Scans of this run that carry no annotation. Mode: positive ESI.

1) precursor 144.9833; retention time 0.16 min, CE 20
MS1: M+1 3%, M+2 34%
103.9555 (999)

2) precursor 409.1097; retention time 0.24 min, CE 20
148.0794 (273)
157.1033 (217)
184.9830 (226)
185.0341 (537)
185.0449 (999)
186.9291 (245)
204.0876 (434)
204.1870 (189)
225.1696 (264)
247.0328 (424)
247.0647 (858)
277.1601 (254)
283.1305 (254)
398.2644 (320)

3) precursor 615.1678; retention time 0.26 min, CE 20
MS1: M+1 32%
101.0620 (24)
113.1076 (56)
123.0461 (26)
127.0373 (64)
147.0422 (42)
175.0389 (145)
175.0488 (58)
177.1013 (32)
207.0659 (414)
208.0674 (82)
208.0755 (44)
221.0737 (25)
229.0407 (91)
229.0554 (223)
351.1036 (37)
373.0885 (104)
391.0797 (345)
391.0923 (999)
392.1042 (166)
423.0928 (40)
488.0196 (25)
571.1914 (25)

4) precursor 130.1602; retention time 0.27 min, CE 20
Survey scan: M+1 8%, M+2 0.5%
115.0793 (999)

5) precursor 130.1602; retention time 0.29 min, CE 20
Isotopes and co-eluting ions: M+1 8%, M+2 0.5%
130.1549 (904)
130.1662 (999)

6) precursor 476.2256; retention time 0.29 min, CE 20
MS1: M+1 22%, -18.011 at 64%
140.9896 (30)
145.0068 (40)
145.0249 (54)
145.0343 (81)
145.0875 (30)
147.0419 (20)
177.0526 (101)
177.0619 (92)
206.0533 (82)
221.0496 (35)
221.0795 (999)
222.0808 (45)
223.0936 (78)
224.0968 (26)
291.1104 (96)
365.1147 (25)
408.0935 (113)
417.1342 (25)
417.1544 (44)
418.0328 (28)
418.1608 (27)
421.1168 (69)

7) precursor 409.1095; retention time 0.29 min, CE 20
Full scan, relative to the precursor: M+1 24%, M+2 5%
125.1045 (300)
181.0863 (143)
228.0422 (307)
247.0668 (514)
249.0695 (157)
252.8828 (143)
279.1208 (999)
305.0917 (128)
353.1135 (400)

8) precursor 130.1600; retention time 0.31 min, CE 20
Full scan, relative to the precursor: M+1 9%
130.1571 (999)

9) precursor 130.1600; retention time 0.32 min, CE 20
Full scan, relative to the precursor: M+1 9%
130.1572 (999)

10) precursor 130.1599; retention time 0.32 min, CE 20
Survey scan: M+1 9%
105.8450 (999)

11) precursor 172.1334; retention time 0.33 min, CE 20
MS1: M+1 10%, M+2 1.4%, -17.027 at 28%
109.0696 (366)
109.1040 (999)
133.0553 (260)

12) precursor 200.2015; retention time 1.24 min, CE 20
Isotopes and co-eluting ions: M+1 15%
102.0932 (999)
116.1176 (484)
125.0593 (312)
150.1070 (453)

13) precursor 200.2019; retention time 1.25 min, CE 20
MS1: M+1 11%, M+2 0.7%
102.1002 (354)
131.3512 (211)
200.2022 (999)

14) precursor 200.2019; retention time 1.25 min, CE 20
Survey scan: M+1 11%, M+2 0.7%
102.0890 (999)
117.0699 (863)

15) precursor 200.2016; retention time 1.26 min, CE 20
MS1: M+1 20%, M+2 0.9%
105.0704 (293)
111.1230 (165)
117.0736 (165)
200.2038 (999)

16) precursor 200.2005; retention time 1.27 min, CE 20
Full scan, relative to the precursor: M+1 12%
121.0267 (999)
125.0258 (757)
130.1196 (818)
141.0700 (726)
144.8895 (666)
200.1993 (878)

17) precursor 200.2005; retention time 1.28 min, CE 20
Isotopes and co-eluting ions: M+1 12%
161.1025 (356)
200.1965 (999)

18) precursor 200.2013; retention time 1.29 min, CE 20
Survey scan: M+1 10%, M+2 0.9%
100.0387 (874)
102.0940 (833)
200.1993 (999)

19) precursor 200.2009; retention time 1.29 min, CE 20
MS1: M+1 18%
102.0967 (312)
121.0260 (718)
155.0205 (281)
192.9109 (999)
200.2028 (859)

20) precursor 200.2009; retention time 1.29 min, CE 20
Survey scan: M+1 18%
102.0980 (999)
103.0926 (642)

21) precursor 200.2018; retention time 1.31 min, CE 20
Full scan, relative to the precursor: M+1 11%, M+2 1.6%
101.4656 (272)
103.4532 (999)
136.9445 (605)
200.2047 (303)

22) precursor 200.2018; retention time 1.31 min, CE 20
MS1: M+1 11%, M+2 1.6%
100.0821 (999)
115.9888 (723)

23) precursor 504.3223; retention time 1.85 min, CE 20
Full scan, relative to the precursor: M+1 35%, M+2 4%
263.0461 (394)
263.1359 (37)
263.7124 (32)
264.0471 (22)
304.1135 (18)
319.1124 (566)
320.1011 (49)
375.1186 (17)
375.1723 (999)
376.1446 (16)
376.1731 (220)
377.1721 (29)
431.2178 (173)
431.2413 (313)
432.2437 (52)
432.2559 (21)
433.2382 (20)
487.2646 (16)
487.3011 (158)
488.2815 (30)
488.3123 (12)
489.3068 (20)

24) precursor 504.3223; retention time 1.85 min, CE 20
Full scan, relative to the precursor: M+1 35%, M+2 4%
263.0290 (54)
263.0479 (411)
264.0364 (21)
264.0542 (90)
319.1024 (653)
320.0976 (13)
320.1126 (14)
320.1294 (28)
321.1163 (13)
375.1700 (999)
376.1308 (14)
376.1742 (238)
376.7111 (25)
378.1782 (14)
431.2009 (70)
431.2260 (106)
431.2437 (127)
432.1389 (18)
432.2475 (64)
487.2979 (144)
488.2911 (37)
488.3154 (13)

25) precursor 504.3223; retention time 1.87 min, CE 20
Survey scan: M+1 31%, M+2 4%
263.0359 (334)
263.0555 (234)
264.0609 (47)
265.0490 (62)
319.1096 (693)
320.0907 (34)
320.1067 (48)
375.1547 (249)
375.1700 (999)
376.1726 (273)
377.1708 (46)
378.1750 (29)
384.7086 (47)
431.2168 (284)
431.2378 (224)
432.2351 (69)
432.2528 (37)
433.2423 (29)
487.2793 (98)
487.3085 (185)
488.3026 (230)
489.3145 (42)

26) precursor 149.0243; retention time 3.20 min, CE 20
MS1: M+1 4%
108.9071 (999)
134.0635 (999)

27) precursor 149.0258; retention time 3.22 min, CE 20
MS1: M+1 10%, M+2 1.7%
108.0594 (999)

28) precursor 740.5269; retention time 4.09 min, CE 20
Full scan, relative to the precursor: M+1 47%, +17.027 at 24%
109.0984 (46)
109.1041 (35)
111.1176 (17)
121.1007 (41)
123.0939 (22)
123.1137 (44)
137.1238 (39)
163.1442 (21)
239.2367 (34)
263.2354 (101)
306.2703 (20)
551.5008 (210)
552.5078 (136)
599.4605 (78)
599.5031 (999)
599.6511 (38)
600.4839 (224)
600.5131 (292)
601.4998 (42)
601.5307 (43)
602.4998 (18)
740.5207 (40)

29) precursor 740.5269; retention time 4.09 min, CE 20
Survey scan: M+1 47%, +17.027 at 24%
107.0859 (23)
109.1007 (33)
111.1185 (35)
123.1171 (15)
137.1295 (15)
149.1341 (17)
161.1300 (16)
175.1506 (50)
239.2305 (16)
245.2321 (107)
306.2785 (33)
337.2745 (29)
417.2386 (19)
478.2842 (14)
481.7271 (15)
551.5031 (204)
552.5147 (77)
599.5032 (999)
600.5052 (441)
601.4863 (28)
601.5211 (106)
601.8799 (24)

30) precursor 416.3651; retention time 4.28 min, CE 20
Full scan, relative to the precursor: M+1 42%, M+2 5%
107.0477 (114)
111.0467 (59)
122.0728 (216)
123.0751 (219)
130.0839 (57)
135.0656 (68)
135.0826 (79)
149.0225 (485)
150.0710 (120)
150.8572 (167)
151.0660 (345)
151.0742 (999)
152.0801 (213)
152.0896 (213)
161.1392 (99)
177.0917 (103)
191.1067 (343)
205.1217 (70)
206.1244 (61)
220.1253 (64)
247.9635 (55)
416.3641 (460)

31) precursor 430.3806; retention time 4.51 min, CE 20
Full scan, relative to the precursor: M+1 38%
109.1030 (53)
119.0893 (68)
121.0628 (68)
121.0717 (68)
135.0823 (56)
136.0860 (140)
137.0955 (121)
137.1035 (59)
138.0969 (48)
158.1048 (37)
164.0758 (107)
164.0871 (282)
165.0927 (999)
166.0938 (373)
167.0977 (41)
167.9384 (46)
177.0845 (46)
178.0994 (125)
205.1241 (324)
388.3463 (60)
420.2017 (187)
430.3843 (536)

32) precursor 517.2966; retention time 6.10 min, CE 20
109.1044 (45)
123.1170 (39)
135.1147 (20)
151.1529 (26)
164.9373 (48)
174.9539 (67)
175.9199 (21)
175.9774 (320)
176.9613 (42)
176.9784 (33)
177.9691 (322)
178.9774 (77)
227.1882 (24)
244.0348 (344)
245.0412 (93)
246.0404 (262)
300.0798 (21)
311.0981 (29)
313.0870 (26)
314.0987 (75)
344.8870 (23)
517.2979 (999)

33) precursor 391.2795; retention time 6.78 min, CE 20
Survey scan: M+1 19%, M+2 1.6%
101.0667 (25)
101.1211 (46)
115.0408 (14)
118.0859 (15)
121.0220 (21)
122.1125 (20)
147.1212 (25)
149.0107 (164)
149.0253 (999)
150.0289 (109)
151.0342 (22)
167.0261 (15)
200.1440 (28)
278.1425 (23)

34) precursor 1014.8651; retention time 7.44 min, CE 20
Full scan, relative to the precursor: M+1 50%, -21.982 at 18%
133.0929 (644)
211.1433 (216)
275.1892 (276)
275.2001 (325)
277.2151 (375)
291.1979 (476)
293.2878 (223)
627.4969 (340)
641.5171 (863)
642.5030 (725)
652.5043 (796)
669.5275 (324)
669.5613 (359)
670.5500 (294)
671.5512 (999)
671.6056 (355)
686.5568 (389)
687.6214 (614)
687.6604 (230)
961.8214 (255)
979.8320 (428)
980.8249 (341)

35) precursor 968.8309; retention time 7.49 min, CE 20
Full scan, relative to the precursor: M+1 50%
199.1505 (67)
241.1902 (63)
259.2063 (159)
357.2795 (76)
424.3385 (74)
471.3340 (102)
595.4747 (284)
595.4938 (109)
596.4859 (127)
597.4719 (88)
625.5240 (57)
653.5504 (135)
655.5543 (310)
655.5861 (74)
656.5786 (61)
657.5785 (80)
657.6125 (57)
659.5773 (150)
933.7842 (999)
934.7908 (585)
935.7962 (317)
936.8080 (127)

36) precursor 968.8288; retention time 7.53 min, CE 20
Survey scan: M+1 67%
173.1258 (57)
259.2058 (253)
261.2155 (55)
315.2340 (119)
395.3526 (106)
516.3596 (83)
595.4576 (238)
595.4862 (223)
596.4815 (116)
653.5496 (335)
654.5547 (135)
655.5826 (161)
656.5785 (54)
657.5832 (302)
658.5876 (54)
892.7259 (64)
933.7883 (999)
934.7803 (346)
934.8240 (308)
934.8704 (62)
935.7939 (482)
936.8305 (77)

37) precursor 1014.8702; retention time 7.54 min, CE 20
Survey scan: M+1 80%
257.1911 (170)
275.1988 (540)
641.4987 (567)
641.5281 (722)
642.5183 (537)
669.5181 (371)
669.5443 (999)
669.5789 (257)
670.5287 (166)
670.5656 (429)
687.6078 (629)
687.6484 (277)
688.6116 (165)
688.6471 (333)
857.7303 (161)
859.7000 (179)
961.8172 (342)
961.8510 (137)
962.8221 (135)
979.8347 (507)
980.8516 (277)
981.8350 (219)

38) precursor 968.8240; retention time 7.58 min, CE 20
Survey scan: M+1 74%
133.0901 (592)
145.0952 (144)
147.1133 (223)
173.1370 (322)
191.1900 (136)
259.1969 (463)
259.2092 (282)
260.2007 (755)
595.4639 (299)
597.4813 (194)
653.4423 (151)
653.5596 (313)
654.5554 (272)
657.5865 (537)
658.6107 (684)
660.5973 (154)
933.7200 (250)
933.7861 (824)
934.7939 (922)
935.7561 (162)
935.8007 (999)
936.8212 (146)

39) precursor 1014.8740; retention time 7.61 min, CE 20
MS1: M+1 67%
103.8867 (151)
123.1158 (150)
159.1186 (165)
257.1802 (112)
257.1949 (249)
275.1963 (337)
275.2109 (226)
276.2050 (134)
613.5338 (149)
641.5163 (664)
642.5181 (743)
643.5546 (122)
669.5441 (738)
670.5532 (456)
687.6006 (432)
687.6337 (999)
688.6276 (127)
688.6538 (151)
961.7933 (129)
961.8447 (334)
979.8381 (298)
980.8473 (250)

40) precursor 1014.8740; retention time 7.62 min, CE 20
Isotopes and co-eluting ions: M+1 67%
233.1758 (310)
257.1900 (328)
275.1889 (434)
275.2046 (340)
623.5151 (156)
641.4887 (229)
641.5163 (849)
642.5245 (477)
669.5316 (999)
670.5491 (450)
671.5690 (178)
687.6300 (711)
688.6481 (218)
857.6906 (169)
908.7527 (202)
961.7959 (860)
961.8702 (197)
962.8385 (153)
979.8221 (235)
979.8708 (154)
980.8262 (274)
981.8295 (141)

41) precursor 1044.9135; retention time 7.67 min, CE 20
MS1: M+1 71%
120.9401 (75)
261.2208 (77)
337.2992 (124)
546.3911 (77)
654.5518 (206)
655.5602 (716)
656.5518 (188)
656.5800 (296)
657.5573 (112)
671.5602 (999)
672.5643 (649)
673.5572 (111)
713.6221 (76)
729.4951 (80)
731.6550 (460)
920.7683 (93)
991.8658 (137)
992.8717 (155)
993.8628 (80)
1009.8872 (161)
1010.8568 (130)
1011.8459 (172)

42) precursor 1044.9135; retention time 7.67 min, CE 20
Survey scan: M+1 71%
337.3069 (76)
395.3849 (61)
561.7625 (67)
653.5527 (78)
655.5643 (999)
656.5625 (354)
657.5801 (135)
671.5480 (965)
672.5601 (260)
672.6169 (55)
673.5835 (77)
713.6306 (146)
731.6335 (334)
731.6654 (108)
732.6300 (73)
732.6690 (99)
991.8782 (163)
992.8539 (113)
993.8770 (65)
1008.8349 (112)
1009.8831 (58)
1044.9148 (88)

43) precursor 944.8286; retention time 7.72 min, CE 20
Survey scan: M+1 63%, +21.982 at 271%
147.1144 (82)
241.1959 (221)
259.2019 (999)
260.2032 (111)
315.2433 (126)
571.4651 (267)
572.4678 (80)
575.4855 (60)
631.5517 (58)
633.5788 (409)
634.5309 (114)
634.5784 (135)
653.5432 (234)
653.5734 (77)
654.5512 (96)
655.5584 (122)
688.6320 (73)
909.7824 (855)
910.7974 (726)
911.7795 (191)
911.8161 (221)
912.8282 (67)

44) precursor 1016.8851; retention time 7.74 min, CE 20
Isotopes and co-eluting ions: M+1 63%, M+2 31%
241.1942 (161)
277.2176 (380)
351.2076 (126)
519.3930 (124)
547.4216 (151)
643.5157 (999)
643.5669 (116)
644.5034 (269)
644.5350 (257)
671.5680 (960)
672.5722 (586)
687.6229 (999)
688.6221 (349)
857.7148 (643)
857.7386 (303)
859.7469 (112)
962.8936 (126)
981.8151 (256)
981.8616 (315)
982.8474 (414)
983.8447 (260)
1016.8781 (459)

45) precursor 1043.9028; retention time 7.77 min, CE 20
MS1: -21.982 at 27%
275.2010 (183)
337.3234 (114)
483.4199 (176)
655.5646 (999)
656.5510 (298)
656.5895 (103)
669.5460 (750)
670.5463 (357)
671.5643 (941)
672.5662 (358)
689.5408 (101)
713.6371 (140)
715.6534 (240)
716.6501 (134)
731.6371 (128)
731.6708 (102)
989.8543 (166)
991.8212 (180)
1007.8697 (190)
1008.8708 (259)
1009.8866 (155)
1010.8931 (175)

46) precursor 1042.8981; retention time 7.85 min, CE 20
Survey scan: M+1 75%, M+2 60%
145.1017 (74)
257.1895 (86)
275.2000 (441)
351.2610 (77)
587.4703 (74)
651.5437 (77)
657.5846 (288)
659.5994 (134)
669.5463 (999)
670.5500 (619)
671.5448 (269)
715.6581 (352)
716.6677 (163)
731.6658 (93)
989.8480 (124)
990.8256 (137)
1006.8507 (127)
1007.8472 (199)
1008.8477 (224)
1009.8582 (97)
1009.8948 (76)
1042.9006 (259)

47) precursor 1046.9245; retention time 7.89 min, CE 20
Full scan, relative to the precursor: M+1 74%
337.2842 (75)
655.5648 (126)
657.5800 (961)
658.5813 (386)
658.6057 (191)
670.5334 (82)
671.5603 (110)
673.5719 (999)
674.5555 (175)
674.5873 (287)
713.6351 (102)
715.6632 (64)
731.6515 (399)
731.6763 (129)
732.6558 (232)
961.8086 (112)
993.8726 (95)
993.9097 (117)
994.8837 (161)
1011.8868 (140)
1011.9298 (63)
1012.8876 (81)

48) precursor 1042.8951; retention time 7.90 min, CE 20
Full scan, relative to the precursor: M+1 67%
219.1698 (50)
257.1841 (48)
275.1761 (66)
275.2007 (351)
276.2013 (77)
321.3112 (45)
587.4664 (60)
669.5419 (999)
670.5491 (446)
671.5416 (93)
715.6310 (169)
715.6629 (242)
716.6385 (43)
716.6667 (157)
925.7893 (63)
989.8387 (86)
989.8797 (47)
990.8697 (83)
1007.8689 (185)
1008.8737 (118)
1009.8648 (49)
1042.9014 (160)

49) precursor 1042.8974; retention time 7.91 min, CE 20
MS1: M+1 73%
219.1782 (58)
257.1812 (36)
257.1926 (43)
275.1994 (277)
276.2019 (51)
395.3535 (50)
587.4626 (94)
669.5439 (999)
670.5469 (492)
671.5454 (112)
687.5729 (46)
715.6597 (378)
716.6664 (203)
717.6587 (38)
925.7665 (37)
989.8397 (70)
989.8803 (50)
990.8515 (94)
1007.8680 (158)
1008.8399 (56)
1008.8770 (73)
1042.8972 (207)

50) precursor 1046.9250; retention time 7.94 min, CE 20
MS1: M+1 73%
275.1959 (446)
276.1987 (381)
332.2496 (325)
396.3465 (330)
549.4579 (526)
657.5729 (461)
658.5656 (347)
658.5916 (467)
670.5425 (894)
670.5679 (399)
671.5353 (999)
671.5593 (871)
672.5485 (679)
673.5771 (651)
674.5719 (304)
713.6298 (293)
716.6664 (442)
717.6669 (571)
731.6487 (322)
887.7346 (276)
992.8958 (325)
1044.9209 (372)

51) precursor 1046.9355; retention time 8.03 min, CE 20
277.2146 (197)
278.2140 (114)
297.1935 (115)
547.4136 (169)
547.4401 (135)
657.5799 (679)
658.5728 (299)
671.5598 (999)
672.5648 (692)
673.5362 (161)
673.5739 (759)
674.5810 (331)
715.6326 (174)
716.6484 (105)
717.6669 (101)
731.6620 (157)
886.7643 (127)
993.8748 (178)
1009.8871 (111)
1010.8754 (307)
1010.9151 (165)
1012.8956 (140)

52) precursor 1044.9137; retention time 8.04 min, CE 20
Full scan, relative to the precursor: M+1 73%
151.1145 (60)
277.2164 (241)
547.4064 (74)
547.4381 (162)
548.4406 (66)
573.4885 (93)
657.5743 (167)
671.5609 (999)
672.5630 (534)
673.5695 (208)
715.6516 (289)
716.6536 (75)
885.7497 (165)
886.7321 (58)
886.7701 (56)
991.8723 (87)
1009.8409 (80)
1009.8762 (205)
1010.8666 (150)
1010.9106 (75)
1011.8857 (91)
1044.9280 (124)

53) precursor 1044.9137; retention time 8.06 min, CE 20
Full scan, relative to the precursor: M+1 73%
179.1451 (42)
277.2169 (214)
395.3504 (43)
450.3874 (38)
547.4297 (252)
548.4379 (50)
573.4976 (106)
671.5602 (999)
672.5632 (446)
673.5571 (82)
673.5837 (50)
715.6537 (368)
716.6590 (132)
716.6821 (55)
885.7560 (149)
886.7496 (89)
991.8785 (52)
1009.8807 (227)
1010.8880 (246)
1011.8553 (38)
1011.9003 (62)
1044.9139 (190)

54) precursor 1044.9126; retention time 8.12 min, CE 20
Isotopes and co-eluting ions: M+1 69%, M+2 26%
161.1322 (53)
277.2166 (152)
491.4128 (35)
547.4253 (129)
573.4388 (35)
573.4833 (39)
573.5088 (53)
653.6523 (39)
671.5551 (999)
672.5386 (74)
672.5661 (323)
673.5716 (97)
715.6310 (68)
715.6652 (205)
716.6618 (104)
885.7397 (115)
886.7408 (167)
1009.8734 (201)
1010.8843 (152)
1011.8813 (34)
1026.9076 (50)
1044.9092 (172)

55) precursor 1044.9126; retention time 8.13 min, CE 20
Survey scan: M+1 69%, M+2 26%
277.2148 (179)
395.3636 (62)
547.4367 (165)
550.4609 (75)
573.4739 (82)
657.5564 (108)
671.5582 (999)
672.5432 (101)
672.5686 (322)
673.5679 (108)
689.5784 (92)
715.6470 (295)
716.6608 (130)
885.7601 (70)
886.7530 (62)
992.8718 (65)
1009.8766 (270)
1010.8535 (103)
1010.9046 (73)
1011.8646 (100)
1042.9191 (80)
1044.9244 (242)

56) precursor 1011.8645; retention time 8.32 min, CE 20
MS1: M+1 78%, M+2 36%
116.1147 (171)
117.0672 (201)
165.1611 (122)
259.1979 (171)
315.2308 (536)
395.3411 (305)
601.5430 (128)
641.5226 (201)
653.5419 (128)
659.5678 (219)
669.5220 (128)
683.5734 (152)
687.5652 (146)
689.4747 (134)
702.6506 (134)
887.9416 (146)
908.7764 (152)
922.8035 (134)
977.8633 (550)
978.8571 (518)
1009.8740 (219)
1011.8564 (999)

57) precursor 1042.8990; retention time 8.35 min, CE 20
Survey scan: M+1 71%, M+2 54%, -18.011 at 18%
109.0948 (67)
275.2000 (37)
277.2146 (35)
293.2134 (450)
294.2095 (31)
294.2216 (40)
299.2302 (41)
549.4460 (55)
599.5038 (63)
669.5319 (87)
687.5597 (999)
688.4764 (36)
688.5523 (372)
689.5405 (41)
689.5807 (142)
715.6605 (307)
715.6975 (65)
716.6616 (182)
717.6873 (78)
1008.8892 (50)
1025.8389 (30)
1042.9052 (42)

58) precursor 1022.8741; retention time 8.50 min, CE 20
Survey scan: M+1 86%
135.1209 (274)
277.2066 (156)
277.2241 (232)
321.3141 (120)
333.2435 (372)
335.2560 (110)
655.5604 (762)
667.5341 (750)
668.5261 (151)
669.5461 (999)
671.5653 (245)
698.9330 (234)
711.6077 (219)
711.6388 (166)
712.6245 (151)
727.6260 (112)
729.6147 (174)
729.6501 (141)
988.8241 (179)
991.8737 (129)
1007.8758 (116)
1022.8732 (117)

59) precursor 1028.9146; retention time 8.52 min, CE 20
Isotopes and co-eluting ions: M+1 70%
147.1161 (46)
259.2054 (254)
260.2081 (97)
261.2233 (118)
315.2339 (52)
321.3118 (47)
653.5555 (242)
654.5540 (237)
655.5624 (776)
656.5690 (308)
657.5783 (262)
658.5838 (109)
713.6367 (145)
714.6362 (45)
715.6574 (260)
716.6606 (183)
991.8651 (253)
992.8665 (541)
993.8753 (999)
994.8833 (575)
995.8774 (170)
995.9143 (60)

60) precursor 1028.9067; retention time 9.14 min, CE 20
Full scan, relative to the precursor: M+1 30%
241.1899 (64)
259.2040 (262)
260.2082 (82)
277.2150 (190)
321.3136 (85)
395.3506 (108)
613.5161 (101)
614.5193 (83)
653.5469 (240)
654.5494 (220)
671.5582 (999)
672.5619 (978)
673.5668 (301)
715.6565 (539)
716.6595 (621)
717.6583 (191)
991.8624 (113)
992.8669 (289)
993.8720 (115)
1010.8793 (79)
1026.9058 (109)
1028.9039 (136)

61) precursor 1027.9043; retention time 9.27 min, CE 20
121.1028 (122)
138.1301 (111)
413.3704 (131)
534.3588 (109)
655.5468 (107)
655.5771 (142)
657.5816 (999)
658.5843 (395)
659.6081 (90)
671.5615 (337)
672.5592 (225)
673.5753 (882)
674.5811 (405)
713.6447 (228)
714.6425 (93)
715.6294 (118)
731.6373 (289)
732.6589 (117)
993.8796 (201)
994.9045 (116)
1011.8846 (174)
1012.8796 (131)

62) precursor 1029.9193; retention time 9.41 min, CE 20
261.2222 (108)
279.2345 (128)
321.3151 (63)
655.5611 (79)
656.5660 (61)
659.5795 (82)
659.6089 (63)
673.5744 (999)
673.8214 (50)
674.5728 (494)
675.5580 (43)
675.6002 (199)
676.5776 (124)
715.6564 (458)
716.6542 (265)
813.7394 (39)
993.8625 (47)
994.8659 (63)
1011.8896 (67)
1012.8864 (73)
1013.9012 (52)
1029.9232 (70)

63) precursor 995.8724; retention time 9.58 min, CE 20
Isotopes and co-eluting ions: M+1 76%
117.1086 (113)
627.5201 (169)
684.3941 (123)
685.4333 (123)
995.8625 (999)

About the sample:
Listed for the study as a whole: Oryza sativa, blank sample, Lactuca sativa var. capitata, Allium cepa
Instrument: Waters Xevo G2 Q-Tof
Run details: tissue: seed; organism: Brassica napus
Data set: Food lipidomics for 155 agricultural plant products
